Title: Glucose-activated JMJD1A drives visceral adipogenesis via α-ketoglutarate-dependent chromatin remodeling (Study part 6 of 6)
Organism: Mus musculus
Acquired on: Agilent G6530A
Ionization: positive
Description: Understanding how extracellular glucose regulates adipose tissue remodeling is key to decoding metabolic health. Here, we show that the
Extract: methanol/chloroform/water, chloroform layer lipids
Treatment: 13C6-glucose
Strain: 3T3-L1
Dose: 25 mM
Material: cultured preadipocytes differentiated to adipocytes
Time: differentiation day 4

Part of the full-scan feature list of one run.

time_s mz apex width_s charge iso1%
815 616.598 1.3e3 7 - -
816 666.570 2.1e5 4 1 31
816 669.580 1.7e4 4 1 39
816 573.486 4.2e3 7 1 40
816 673.589 2.7e3 4 1 55
816 675.596 1.9e3 4 1 60
816 614.569 1.5e3 5 1 55
818 628.553 1.9e5 4 1 28
818 622.614 3.7e3 5 1 43
818 561.485 2.1e3 7 1 42
818 633.568 1.3e3 4 - -
819 604.601 5.0e3 5 1 40
819 579.534 2.5e3 3 1 44
819 521.455 2.4e3 9 1 51
819 632.619 2.2e3 5 - -
820 641.587 2.2e3 3 - -
820 650.633 2.0e3 5 1 31
822 668.594 2.4e3 3 - -
822 654.573 1.2e6 4 1 42
822 522.563 3.4e4 4 1 27
822 659.585 1.3e4 4 1 47
822 548.475 8.0e3 9 - -
822 663.594 4.9e3 5 1 66
822 665.602 4.4e3 5 - -
822 1373.939 2.6e3 7 1 75
822 669.604 2.1e3 3 1 48
822 696.610 1.5e3 5 1 49
823 808.702 1.5e3 10 1 56
824 630.616 1.7e4 5 1 36
824 648.630 1.4e4 5 1 38
824 692.595 1.4e3 8 - -
825 687.603 4.0e3 5 1 48
825 689.612 1.9e3 5 1 58
826 680.586 4.5e5 4 1 37
826 685.596 9.4e3 4 1 43
826 707.597 2.4e3 11 - -
826 708.604 2.3e3 5 1 38
827 574.492 1.5e3 7 - -
828 642.567 9.5e4 4 1 28
828 618.617 1.5e3 5 1 41
